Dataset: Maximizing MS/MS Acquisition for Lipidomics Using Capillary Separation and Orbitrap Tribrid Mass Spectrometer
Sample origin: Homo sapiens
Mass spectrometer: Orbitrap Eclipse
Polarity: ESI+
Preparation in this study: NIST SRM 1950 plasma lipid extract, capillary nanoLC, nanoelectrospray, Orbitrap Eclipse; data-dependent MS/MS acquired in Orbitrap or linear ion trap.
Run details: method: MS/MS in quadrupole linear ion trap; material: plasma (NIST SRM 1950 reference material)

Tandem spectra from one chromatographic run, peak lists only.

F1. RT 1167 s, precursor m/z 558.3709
86.0250 <24> 95.0531 <36> 102.1081 <42> 299.1920 <21> 369.3110 <29> 369.6630 <27>
370.3230 <29> 373.2761 <55> 397.1320 <26> 397.4780 <32> 411.6651 <20> 429.3101 <999>
430.1461 <28> 445.0530 <21> 446.2841 <39> 485.3600 <890>

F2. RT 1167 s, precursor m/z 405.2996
56.9231 <300> 66.9481 <37> 71.0711 <530> 80.9750 <74> 85.0591 <152> 95.0441 <106>
109.0680 <52> 123.1230 <71> 133.1160 <35> 137.0190 <39> 148.9790 <839> 162.9771 <27>
166.9930 <91> 227.1000 <56> 228.0941 <27> 293.2310 <45> 298.0470 <53> 331.3080 <27>
349.2161 <28> 363.1030 <39> 387.3850 <64> 405.2961 <999>

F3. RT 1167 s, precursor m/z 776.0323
184.1611 <171> 384.7500 <490> 399.8570 <180> 426.8440 <721> 441.6591 <377> 468.8011 <566>
475.9880 <216> 476.3711 <159> 483.8490 <373> 484.7521 <179> 510.9680 <999> 514.9390 <607>
519.8740 <326> 520.2830 <260> 542.7950 <506> 543.2021 <294> 578.8320 <387> 579.1690 <264>
605.7861 <213> 606.1270 <234> 715.9301 <514> 716.3580 <155>

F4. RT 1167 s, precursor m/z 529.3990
86.0930 <48> 102.1390 <20> 104.0641 <660> 184.0231 <999> 184.7751 <27> 185.1770 <310>
258.1171 <28> 347.3881 <39> 369.4300 <28> 418.4010 <20> 429.3070 <94> 474.3351 <42>
485.2981 <77> 512.4380 <248>

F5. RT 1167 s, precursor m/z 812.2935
125.0410 <50> 184.0630 <999> 381.1011 <28> 404.8221 <25> 510.2891 <36> 533.0560 <25>
556.0690 <27> 584.9110 <157> 585.4041 <33> 597.9250 <27> 615.9180 <25> 626.2660 <26>
642.1020 <261> 656.1390 <40> 667.3780 <27> 668.0671 <38> 726.0530 <32> 726.5600 <28>
739.9270 <37> 740.3530 <118> 780.5990 <30> 796.3200 <31>

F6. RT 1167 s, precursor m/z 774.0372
68.9960 <60> 81.0790 <143> 83.1121 <171> 97.1050 <222> 109.0241 <183> 111.1050 <97>
123.1170 <102> 137.1750 <57> 184.0610 <98> 222.1611 <36> 249.2771 <74> 252.3040 <293>
278.2510 <177> 296.2331 <401> 310.3010 <999> 382.6971 <50> 439.8110 <35> 491.0360 <68>
508.8311 <101> 540.9011 <41> 576.8881 <49> 604.0521 <47>

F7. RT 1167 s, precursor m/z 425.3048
57.0830 <654> 69.0590 <290> 81.0250 <222> 83.0170 <116> 85.0310 <166> 97.1040 <131>
109.0780 <136> 123.1131 <237> 137.1560 <159> 138.9711 <184> 149.0460 <204> 165.0190 <201>
203.1071 <304> 245.1370 <220> 257.0970 <441> 271.1740 <223> 313.2860 <514> 341.2000 <212>
368.8620 <183> 369.2461 <999> 397.2971 <155> 407.1230 <157>

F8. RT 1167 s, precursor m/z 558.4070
71.0760 <33> 74.0240 <679> 81.0460 <35> 102.0850 <76> 132.0360 <31> 184.0750 <42>
285.2981 <45> 299.2160 <31> 346.3751 <28> 369.3170 <104> 373.1790 <83> 397.2090 <61>
411.4151 <50> 429.2480 <999> 445.3320 <35> 446.2821 <43> 484.8880 <33> 485.3391 <896>
516.2930 <43> 523.2510 <34> 540.3880 <48> 541.3770 <34>

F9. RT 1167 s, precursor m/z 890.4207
121.1110 <216> 149.0580 <263> 173.1250 <225> 184.1110 <779> 267.0060 <170> 287.3461 <156>
299.9240 <152> 407.4180 <399> 413.2720 <180> 486.2040 <178> 501.3560 <152> 506.9991 <205>
507.3611 <999> 508.3820 <207> 509.7001 <151> 522.6030 <186> 529.2921 <245> 597.7170 <154>
692.5050 <178> 705.0811 <224> 718.9770 <159> 856.2740 <199>

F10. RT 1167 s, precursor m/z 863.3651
74.0070 <999> 97.0800 <195> 143.9450 <162> 184.0280 <679> 201.0280 <158> 311.0550 <154>
489.9750 <224> 490.4280 <275> 507.1200 <236> 507.5751 <162> 534.0210 <287> 590.2531 <238>
590.8701 <220> 591.2190 <137> 603.5550 <137> 635.0590 <250> 639.6201 <140> 687.7471 <155>
719.2571 <173> 772.2520 <646> 805.5541 <191> 845.6530 <262>

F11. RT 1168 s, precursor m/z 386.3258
56.9890 <237> 73.0500 <239> 74.0581 <261> 91.0660 <285> 99.0720 <275> 111.1340 <138>
148.9241 <326> 149.9061 <153> 166.9970 <235> 221.1160 <347> 222.0960 <416> 224.9881 <852>
225.9750 <999> 227.0980 <143> 228.0420 <190> 239.0280 <389> 240.1360 <469> 299.0410 <171>
299.8830 <197> 300.2791 <204> 313.2691 <165> 368.3280 <369>

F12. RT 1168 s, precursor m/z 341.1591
54.9740 <190> 57.0191 <500> 66.9321 <84> 69.0971 <63> 71.0891 <300> 73.0240 <626>
81.0290 <209> 83.1170 <158> 85.0630 <229> 91.0080 <627> 95.0840 <238> 97.0751 <139>
99.0561 <999> 109.0660 <107> 111.0210 <61> 120.9660 <64> 137.1110 <62> 239.1900 <61>
285.1990 <133> 298.3120 <75> 323.3500 <70> 325.0160 <228>

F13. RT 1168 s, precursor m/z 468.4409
62.0850 <52> 81.0370 <55> 83.0381 <47> 89.0350 <57> 104.0910 <80> 109.0560 <53>
123.0960 <81> 133.0220 <64> 142.0970 <48> 184.1610 <135> 201.9871 <155> 203.0721 <93>
283.3530 <59> 311.2940 <167> 328.3220 <112> 368.3850 <634> 369.2980 <40> 412.3880 <60>
432.4751 <71> 433.4670 <42> 450.3600 <57> 468.4431 <999>

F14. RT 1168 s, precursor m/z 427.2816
71.0650 <108> 81.0631 <25> 97.1021 <28> 139.1400 <257> 149.0470 <29> 157.1710 <22>
167.0990 <21> 185.1331 <226> 203.1980 <999>

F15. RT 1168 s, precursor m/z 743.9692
68.9270 <167> 70.9870 <69> 74.1010 <71> 83.0100 <218> 85.0800 <51> 97.0480 <208>
111.1350 <82> 140.1230 <40> 154.1210 <37> 240.2850 <302> 266.2820 <131> 427.7950 <55>
455.0090 <50> 469.8480 <41> 489.4651 <42> 490.0351 <999> 496.7440 <86> 511.9671 <60>
533.9990 <392> 538.8171 <140> 620.8301 <193> 646.1920 <44>

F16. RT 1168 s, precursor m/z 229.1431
54.9230 <130> 56.9720 <38> 67.0180 <54> 69.0591 <204> 71.0020 <34> 80.9550 <33>
82.9700 <57> 88.0120 <77> 95.0730 <62> 97.0900 <47> 100.0421 <999> 105.0890 <39>
107.9360 <135> 109.0720 <47> 114.0330 <127> 115.0830 <81> 123.0900 <42> 145.0641 <33>
150.9451 <52> 159.1091 <47> 173.1531 <39> 187.2070 <35>

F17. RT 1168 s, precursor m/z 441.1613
56.9711 <160> 80.9500 <96> 83.0501 <79> 95.0591 <113> 97.0480 <84> 99.0741 <999>
109.1160 <105> 110.9430 <63> 121.0210 <64> 123.0951 <67> 135.1530 <71> 153.0710 <97>
158.9500 <358> 174.0701 <96> 175.0350 <91> 181.0910 <170> 265.1730 <133> 329.2120 <98>
341.3250 <104> 352.1400 <414> 381.3140 <225> 385.2231 <270>

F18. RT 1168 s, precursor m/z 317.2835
56.9831 <188> 81.0640 <71> 83.0461 <37> 84.9870 <36> 97.0501 <34> 109.0351 <70>
119.0760 <30> 123.1250 <75> 133.1700 <29> 135.0311 <50> 147.1820 <44> 149.0031 <68>
158.9590 <38> 160.9021 <26> 163.1780 <33> 187.0830 <42> 201.1050 <39> 217.1360 <51>
257.1870 <114> 261.1151 <999> 271.1291 <31> 299.1100 <42>

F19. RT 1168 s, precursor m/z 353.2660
56.9511 <999> 67.0051 <249> 68.9971 <714> 71.0380 <806> 83.0630 <383> 84.9810 <609>
95.0940 <432> 97.1060 <732> 99.0751 <564> 101.0180 <263> 107.0720 <286> 108.9420 <454>
111.0421 <608> 121.0560 <282> 123.1480 <440> 125.1250 <216> 149.1090 <213> 191.0431 <275>
197.1780 <212> 297.1710 <836> 317.2850 <212> 335.0571 <326>

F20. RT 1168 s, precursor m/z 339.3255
54.9280 <140> 56.9590 <403> 67.0280 <79> 68.9780 <311> 70.9820 <199> 80.9490 <175>
83.0891 <254> 85.0671 <140> 95.0510 <230> 97.1230 <302> 107.1370 <59> 109.0421 <173>
111.0650 <240> 123.0900 <65> 134.9841 <139> 147.0980 <71> 149.0720 <87> 163.1251 <72>
175.0380 <111> 247.0930 <56> 283.1251 <999> 321.2580 <262>

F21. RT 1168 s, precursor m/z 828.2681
123.9650 <311> 184.0091 <210> 557.0410 <867> 570.0320 <479> 584.0261 <374> 585.0421 <209>
598.0710 <562> 612.1210 <765> 626.1170 <546> 627.1030 <190> 640.1511 <598> 641.1750 <207>
654.1490 <720> 655.0731 <188> 668.1950 <783> 682.2990 <354> 696.0580 <359> 710.1730 <572>
724.2550 <999> 738.2380 <508> 767.2711 <623> 796.2410 <580>

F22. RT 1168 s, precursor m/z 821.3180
83.0460 <499> 110.9781 <278> 128.1161 <251> 183.9450 <999> 185.1030 <407> 294.3650 <930>
308.2241 <544> 343.1831 <254> 431.0060 <270> 491.3690 <274> 519.8500 <438> 533.6990 <462>
534.0161 <323> 550.4161 <319> 605.7150 <270> 623.3430 <458> 628.5720 <329> 632.1810 <253>
638.4410 <992> 685.2961 <308> 761.3871 <267> 786.3611 <957>

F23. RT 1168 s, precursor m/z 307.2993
54.9440 <361> 56.9821 <999> 67.0090 <249> 69.0110 <935> 81.0751 <446> 83.0950 <867>
85.0250 <396> 95.1150 <569> 97.0811 <782> 98.9990 <196> 107.0650 <258> 109.1130 <488>
111.0590 <368> 121.0960 <680> 123.0360 <243> 149.0690 <229> 167.1370 <208> 181.1550 <482>
213.1410 <194> 251.1221 <339> 265.1700 <246> 289.1591 <252>

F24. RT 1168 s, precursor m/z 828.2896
556.8300 <563> 557.2130 <463> 570.0000 <746> 571.0700 <320> 584.0650 <424> 598.0450 <767>
598.9050 <293> 611.9041 <565> 612.2150 <330> 626.1060 <572> 640.0850 <615> 654.1430 <881>
668.0970 <755> 669.3550 <233> 682.1730 <643> 696.4330 <361> 710.2670 <747> 724.1830 <999>
738.1500 <361> 767.2711 <531> 796.3651 <793> 810.3181 <452>

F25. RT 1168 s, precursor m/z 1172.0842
489.9610 <828> 490.3910 <179> 496.9720 <60> 504.9320 <36> 522.0430 <49> 533.7550 <127>
534.1200 <409> 586.9810 <37> 590.0731 <999> 590.5721 <89> 633.8331 <177> 634.2120 <65>
640.8760 <42> 727.2841 <38> 771.6321 <58> 790.4770 <40> 826.1900 <52> 877.7551 <37>
902.5621 <47> 944.9510 <46> 1060.3430 <38> 1112.3690 <54>

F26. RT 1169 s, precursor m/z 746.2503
68.9920 <96> 71.0560 <122> 80.9670 <165> 83.0470 <96> 85.0900 <110> 95.1130 <279>
97.0480 <70> 111.1310 <92> 133.1331 <78> 155.1071 <355> 183.9320 <246> 238.1750 <105>
239.2420 <418> 282.3091 <999> 286.2070 <117> 429.3970 <109> 490.2700 <155> 490.8100 <141>
499.1241 <118> 513.8340 <84> 540.9850 <162> 746.2430 <241>

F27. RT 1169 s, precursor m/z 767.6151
81.1020 <44> 100.0730 <41> 118.0830 <45> 124.1281 <120> 156.1570 <63> 170.1450 <55>
184.0360 <892> 202.0410 <173> 302.1520 <129> 311.3710 <516> 356.3370 <87> 357.2231 <57>
370.1951 <47> 384.0830 <58> 384.3960 <367> 413.3660 <218> 414.3811 <126> 455.2640 <46>
456.2820 <127> 526.2941 <37> 627.5211 <83> 667.6150 <999>

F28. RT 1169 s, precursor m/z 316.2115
57.0211 <157> 69.0931 <71> 70.9860 <104> 81.0400 <168> 83.0521 <104> 85.0790 <103>
92.9591 <81> 94.9581 <73> 102.0710 <399> 115.0260 <82> 121.0620 <101> 122.1660 <73>
123.1121 <227> 139.0510 <157> 140.0961 <128> 159.0311 <231> 176.2210 <259> 204.1380 <176>
216.0760 <999> 227.2570 <96> 257.0901 <109> 298.0340 <98>

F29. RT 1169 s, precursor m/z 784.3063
70.9550 <61> 81.0090 <160> 83.0730 <111> 85.0190 <87> 95.1110 <175> 97.1090 <168>
108.9990 <111> 123.1220 <73> 137.9670 <76> 184.0641 <999> 185.0880 <72> 253.2601 <43>
263.0700 <107> 266.2951 <51> 267.2450 <163> 284.2211 <50> 292.2340 <280> 306.2451 <84>
310.2480 <262> 328.2520 <99> 485.9651 <57> 766.3690 <70>

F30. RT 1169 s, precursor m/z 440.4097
56.9430 <36> 62.0130 <31> 68.9610 <22> 81.0750 <33> 85.0670 <22> 85.9801 <20>
102.1060 <25> 111.0400 <24> 123.0740 <28> 155.9870 <116> 174.1931 <825> 184.1410 <46>
283.1880 <102> 300.1270 <76> 345.3671 <23> 370.4041 <25> 380.3420 <72> 383.8611 <22>
398.6910 <26> 405.2671 <37> 423.4030 <33> 440.4060 <999>

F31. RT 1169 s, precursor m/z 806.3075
73.9290 <168> 81.0570 <116> 83.0641 <460> 84.0560 <143> 85.0710 <113> 95.1260 <213>
97.0910 <490> 98.1340 <116> 109.0730 <144> 111.0730 <120> 112.1180 <99> 140.0361 <89>
154.1561 <113> 168.1160 <102> 184.0990 <388> 240.2590 <246> 241.2471 <180> 267.2420 <141>
294.2840 <123> 490.0641 <999> 490.9320 <974> 701.3020 <121>

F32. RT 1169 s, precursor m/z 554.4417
95.0200 <35> 102.1380 <54> 184.0961 <38> 223.0521 <79> 225.0751 <39> 227.1150 <45>
239.2391 <35> 241.1141 <37> 275.0570 <56> 276.1120 <33> 283.1371 <122> 297.1861 <35>
301.0901 <97> 339.9630 <62> 340.3420 <999> 354.4210 <59> 355.1120 <68> 366.3670 <41>
413.2471 <696> 501.4860 <54> 519.7720 <34> 536.5000 <38>

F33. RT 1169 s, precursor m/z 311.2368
55.0090 <69> 56.9530 <175> 68.9820 <171> 71.0180 <107> 72.9751 <204> 81.0790 <58>
85.1150 <50> 91.0020 <186> 106.9340 <36> 109.1061 <82> 111.1230 <44> 123.0570 <52>
149.0971 <49> 199.0640 <40> 221.0741 <634> 223.1470 <44> 225.0661 <441> 239.0181 <999>
251.0441 <48> 255.2690 <49> 269.1271 <48> 293.0740 <41>

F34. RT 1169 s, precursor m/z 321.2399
54.9661 <274> 56.9431 <768> 69.0870 <551> 71.0150 <560> 81.0290 <752> 82.9880 <382>
85.0020 <345> 93.0810 <260> 95.1030 <945> 97.0990 <491> 99.0270 <999> 111.1190 <570>
121.0391 <462> 123.0220 <531> 125.0860 <426> 135.0890 <434> 149.0230 <486> 179.1551 <286>
181.0701 <344> 209.1891 <357> 261.2580 <293> 303.1630 <422>

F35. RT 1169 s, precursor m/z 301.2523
54.9270 <333> 56.9281 <999> 81.0830 <397> 86.0700 <358> 94.9960 <426> 106.9850 <293>
109.1330 <407> 113.0800 <454> 121.1621 <428> 133.0531 <474> 143.0690 <492> 157.0670 <332>
158.9691 <552> 161.0790 <549> 173.0680 <582> 189.0570 <766> 217.2300 <384> 227.0500 <392>
241.9660 <296> 245.1581 <296> 255.2550 <348> 283.1780 <834>

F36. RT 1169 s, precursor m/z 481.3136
70.9931 <254> 82.9730 <113> 85.9680 <108> 104.1090 <999> 105.0970 <310> 123.0260 <121>
132.9750 <709> 135.0121 <109> 177.0631 <128> 184.0141 <876> 225.0651 <122> 226.2590 <282>
226.9201 <132> 283.2461 <576> 341.3090 <672> 378.0610 <145> 421.2670 <152> 422.3180 <997>
422.7310 <555> 447.3781 <131> 464.4280 <135> 465.1651 <148>

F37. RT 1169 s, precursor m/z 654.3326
88.9941 <31> 109.0560 <24> 183.9631 <39> 241.0901 <24> 314.7220 <27> 337.1090 <28>
367.1960 <27> 368.4120 <48> 371.0851 <28> 393.0170 <34> 469.2200 <24> 469.7160 <29>
525.2111 <234> 538.8050 <24> 554.1190 <38> 581.2501 <999> 581.8491 <40> 583.5230 <42>
583.8340 <41> 636.2620 <33> 636.6470 <31> 637.3600 <857>

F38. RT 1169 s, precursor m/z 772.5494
68.9721 <146> 71.0140 <77> 73.9900 <86> 83.0411 <222> 85.0980 <57> 86.1130 <30>
97.0890 <169> 112.0701 <27> 125.1090 <28> 126.1320 <34> 168.1261 <35> 184.0410 <733>
221.0491 <45> 239.0511 <39> 268.3311 <286> 294.3351 <206> 299.0090 <46> 489.9980 <999>
490.6680 <53> 534.0001 <437> 688.1730 <29> 728.4720 <93>

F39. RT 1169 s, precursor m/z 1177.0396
83.9841 <444> 85.9900 <555> 149.0600 <417> 295.2640 <446> 301.3231 <911> 325.1300 <599>
402.3611 <728> 415.8790 <406> 467.4301 <999> 470.4261 <530> 471.3521 <794> 481.2980 <452>
514.0891 <587> 620.6050 <574> 641.0220 <413> 641.7640 <594> 653.5830 <512> 764.4890 <436>
835.4020 <441> 918.1570 <470> 1148.8660 <815> 1151.4070 <427>

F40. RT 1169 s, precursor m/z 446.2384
72.9800 <162> 84.0430 <75> 91.0581 <173> 98.9631 <999> 102.0820 <105> 119.0191 <112>
149.0521 <115> 150.0690 <84> 167.0460 <141> 184.1800 <121> 202.0630 <103> 203.1371 <423>
204.1310 <266> 205.1100 <169> 326.0460 <82> 334.7130 <122> 335.3980 <105> 341.9980 <138>
358.7780 <133> 359.1590 <133> 359.9330 <884> 430.0990 <82>

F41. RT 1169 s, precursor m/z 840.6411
123.0800 <26> 184.0950 <185> 185.1160 <35> 277.3040 <21> 278.3190 <21> 283.1200 <27>
340.3900 <301> 413.3000 <107> 413.7040 <23> 438.3670 <30> 449.3670 <999> 486.2691 <23>
598.4711 <22> 639.5090 <37> 656.5490 <39> 694.5370 <23>

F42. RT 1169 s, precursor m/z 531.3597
56.9291 <95> 95.0360 <63> 105.0780 <164> 119.1340 <286> 133.0531 <62> 182.1441 <170>
184.0920 <510> 184.9290 <94> 185.9870 <131> 269.1680 <76> 285.1681 <57> 291.1400 <260>
347.2560 <999> 385.2411 <60> 401.2661 <122> 403.3061 <495> 419.1900 <129> 441.3210 <268>
457.3550 <98> 459.2491 <70> 475.2831 <210> 513.4140 <302>

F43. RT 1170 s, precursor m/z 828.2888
124.0320 <292> 557.0720 <520> 570.0051 <373> 570.8900 <330> 584.0970 <315> 585.0780 <295>
599.0441 <303> 611.8900 <277> 613.0021 <433> 627.1611 <560> 641.0850 <264> 654.3360 <234>
655.1340 <651> 669.1050 <706> 683.2841 <573> 711.2520 <605> 725.2271 <999> 739.3680 <501>
768.3010 <522> 797.2971 <858> 811.2700 <468> 811.6401 <290>

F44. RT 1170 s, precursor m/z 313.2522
57.0471 <58> 91.0400 <999> 99.0291 <26> 148.9261 <448> 225.1070 <27>

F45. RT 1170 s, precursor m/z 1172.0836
177.0070 <199> 242.9150 <228> 487.0820 <163> 490.0950 <776> 490.5120 <266> 491.0500 <550>
512.3130 <201> 533.7701 <298> 534.8290 <177> 589.2020 <169> 590.9620 <999> 634.0340 <120>
635.2540 <120> 636.9090 <126> 661.5130 <143> 662.5980 <267> 665.8230 <124> 724.8710 <115>
731.9450 <156> 735.6910 <176> 738.7601 <151> 1071.0720 <280>

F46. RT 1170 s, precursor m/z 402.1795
56.9341 <120> 83.0050 <107> 97.0960 <97> 99.0060 <399> 100.0431 <157> 137.0350 <999>
149.0891 <142> 166.9810 <163> 171.1600 <194> 221.0480 <210> 222.1630 <310> 224.9670 <492>
225.9991 <517> 239.0450 <252> 240.1131 <357> 291.0990 <223> 295.0320 <181> 296.0211 <551>
299.9050 <92> 300.2830 <107> 314.1711 <92> 347.1620 <238>

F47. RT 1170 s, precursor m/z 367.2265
57.0560 <361> 58.9120 <78> 69.0190 <115> 71.0440 <94> 81.0971 <83> 83.1121 <115>
95.0440 <91> 97.1011 <118> 109.1450 <78> 111.1100 <63> 123.0891 <75> 197.0531 <999>
213.0480 <61> 237.0170 <175> 255.1070 <202> 269.1030 <88> 283.0730 <60> 293.2640 <74>
311.0720 <202> 325.0991 <151> 339.2630 <124> 349.1920 <334>

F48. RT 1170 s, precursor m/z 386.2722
57.0560 <115> 71.0420 <129> 72.9821 <254> 74.0280 <216> 91.0500 <229> 99.0000 <106>
149.0970 <292> 150.0460 <174> 167.0311 <181> 168.0140 <122> 221.0930 <167> 222.0740 <507>
225.0940 <804> 226.0211 <999> 226.9951 <160> 228.0110 <207> 239.0531 <361> 240.0240 <449>
296.1970 <171> 299.0051 <135> 299.9590 <319> 368.2120 <177>

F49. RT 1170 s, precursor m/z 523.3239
80.9611 <24> 86.0811 <49> 95.1040 <38> 97.0680 <25> 104.1350 <570> 105.0520 <192>
151.0160 <32> 158.9530 <22> 181.0980 <39> 184.0721 <999> 185.0520 <288> 340.2430 <35>
351.1880 <47> 365.1890 <137> 381.2061 <60> 403.2981 <75> 446.2551 <31> 463.2570 <630>
467.1931 <23> 487.2691 <25> 487.7411 <25> 505.3930 <213>

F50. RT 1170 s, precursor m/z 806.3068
70.0250 <92> 73.9771 <56> 80.9460 <59> 83.0340 <189> 84.1040 <109> 95.0520 <86>
96.0320 <58> 97.0580 <211> 98.0700 <158> 112.0060 <71> 125.1030 <62> 126.1000 <75>
184.0730 <999> 267.2960 <59> 312.1780 <56> 490.0950 <409> 491.1060 <480> 491.9841 <139>
603.6210 <55> 625.7700 <61> 774.6370 <72> 790.2440 <89>

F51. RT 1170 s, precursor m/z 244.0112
54.9911 <735> 57.0321 <65> 69.0300 <82> 72.9840 <267> 83.0781 <999> 95.1110 <69>
96.8891 <62> 100.0231 <58> 107.0940 <54> 109.0160 <52> 111.9631 <126> 114.0180 <56>
123.0680 <52> 129.9580 <76> 131.8690 <55> 135.1070 <61> 138.9880 <56> 159.8831 <255>
188.1880 <100> 198.0890 <101> 216.0170 <150> 226.0590 <81>

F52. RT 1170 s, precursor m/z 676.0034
184.0420 <60> 355.9631 <128> 370.7861 <76> 382.7510 <65> 383.8221 <597> 395.8440 <55>
397.9961 <50> 398.6941 <135> 399.1200 <70> 399.8830 <77> 425.7820 <579> 440.0551 <118>
440.8250 <199> 468.0251 <316> 468.5161 <68> 482.9020 <80> 509.9260 <503> 524.7200 <142>
525.0430 <123> 525.8960 <68> 552.0110 <999> 583.8651 <106>

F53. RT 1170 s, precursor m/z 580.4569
82.9491 <36> 102.1020 <77> 123.0431 <236> 124.0510 <74> 133.0781 <51> 184.0260 <114>
197.0150 <178> 299.1230 <45> 309.3491 <60> 310.2600 <49> 337.0731 <33> 366.3170 <462>
367.3100 <999> 367.8560 <59> 392.9320 <45> 411.1920 <321> 419.4240 <38> 469.1410 <95>
521.3730 <39> 525.2241 <190> 545.4800 <46> 563.6490 <35>

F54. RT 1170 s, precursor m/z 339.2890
54.9481 <136> 56.9900 <331> 66.9391 <82> 69.0831 <260> 71.0291 <167> 80.9830 <153>
83.0260 <260> 95.0261 <181> 97.1131 <254> 107.1130 <62> 109.0060 <153> 111.0940 <113>
121.0160 <130> 123.1280 <90> 135.0950 <85> 147.0840 <60> 149.1950 <78> 160.9870 <52>
174.9940 <97> 257.1830 <54> 283.1381 <999> 321.2961 <153>

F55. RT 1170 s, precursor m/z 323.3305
54.9400 <164> 57.0461 <999> 67.0241 <170> 69.0160 <326> 70.9690 <153> 81.0860 <388>
83.0390 <306> 84.9901 <596> 95.1240 <579> 97.0940 <230> 109.1340 <384> 111.0720 <190>
113.1170 <94> 123.1010 <390> 125.0810 <77> 137.1271 <192> 151.1180 <83> 160.9530 <79>
211.0291 <134> 227.0450 <136> 267.2090 <114> 305.1890 <272>

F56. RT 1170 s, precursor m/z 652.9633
383.8890 <56> 384.7710 <109> 385.6700 <125> 386.0590 <79> 401.4810 <58> 427.9420 <132>
442.7630 <163> 444.3831 <66> 469.4710 <159> 469.8520 <132> 470.1610 <116> 484.8910 <156>
511.7761 <338> 515.8110 <57> 525.1160 <120> 526.8590 <253> 554.0231 <999> 554.7930 <55>
558.9180 <112> 581.2380 <510> 581.7250 <81> 637.3701 <343>

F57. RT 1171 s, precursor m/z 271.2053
54.9450 <370> 57.0140 <999> 69.0430 <590> 71.0181 <458> 81.1161 <332> 85.0961 <384>
88.1000 <346> 97.1060 <432> 109.0130 <512> 121.0190 <339> 133.0821 <364> 142.0760 <840>
146.9720 <637> 159.1350 <417> 161.1871 <357> 173.1611 <337> 189.0980 <364> 201.0720 <354>
211.1310 <365> 215.1270 <512> 229.2060 <533> 253.2020 <356>

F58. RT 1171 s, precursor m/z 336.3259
56.9840 <426> 66.9810 <212> 69.0900 <482> 71.0030 <221> 81.0101 <448> 83.0810 <311>
85.1130 <145> 95.0590 <649> 97.0680 <498> 100.1110 <154> 109.1270 <549> 111.1320 <303>
123.0540 <233> 125.0811 <169> 133.0760 <165> 135.1270 <154> 137.0320 <167> 149.0170 <392>
151.0650 <164> 161.1330 <125> 318.0850 <198> 319.1690 <999>

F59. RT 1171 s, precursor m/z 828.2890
81.0180 <363> 184.0000 <999> 572.1050 <651> 585.8351 <428> 598.0551 <359> 600.1780 <446>
612.9631 <505> 640.1680 <428> 642.2510 <388> 654.0721 <458> 655.2801 <408> 669.1080 <356>
682.0870 <382> 684.3270 <659> 698.2480 <519> 712.3500 <396> 726.0570 <473> 726.3990 <467>
740.3580 <464> 769.5780 <471> 784.3790 <809> 798.2090 <906>

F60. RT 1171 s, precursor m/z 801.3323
70.9710 <238> 81.0641 <359> 82.9890 <288> 85.0070 <116> 94.9981 <202> 97.1080 <412>
109.1401 <471> 111.1320 <207> 123.0441 <167> 167.1800 <114> 184.1021 <999> 185.0980 <488>
201.2370 <134> 266.2971 <131> 267.1530 <339> 328.2270 <865> 401.2660 <155> 443.2310 <107>
453.2381 <119> 518.1511 <469> 784.2971 <670> 784.7000 <156>

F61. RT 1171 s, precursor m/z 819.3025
81.0981 <297> 82.0680 <123> 83.0470 <236> 95.1080 <263> 96.9390 <166> 109.1490 <244>
111.0760 <234> 123.0781 <229> 137.0290 <202> 155.1441 <516> 165.2071 <184> 179.1220 <132>
181.1790 <109> 183.9950 <999> 185.0481 <188> 245.1721 <270> 253.2440 <152> 263.1721 <260>
285.3191 <101> 299.2430 <135> 310.2471 <268> 324.3270 <132>

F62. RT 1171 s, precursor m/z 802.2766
70.9191 <208> 81.0910 <281> 85.0910 <309> 95.0450 <381> 100.1300 <148> 109.0431 <398>
110.9840 <230> 126.0910 <561> 127.9910 <330> 169.0661 <225> 184.0270 <671> 264.2630 <614>
265.2840 <499> 280.1460 <355> 282.2910 <207> 290.1421 <354> 308.3380 <999> 310.2141 <358>
326.1280 <142> 413.1320 <873> 414.2071 <886> 786.4241 <141>

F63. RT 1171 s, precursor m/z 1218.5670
107.8970 <50> 137.0640 <77> 239.0540 <64> 293.2180 <68> 327.0811 <77> 345.1011 <50>
362.2610 <82> 413.3530 <999> 556.6460 <51> 570.1070 <97> 611.9891 <47> 659.2911 <42>
724.2980 <56> 737.4880 <110> 750.7571 <39> 761.2510 <71> 767.4980 <61> 801.5370 <44>
804.3830 <51> 815.5490 <47> 828.1110 <207> 828.4770 <71>
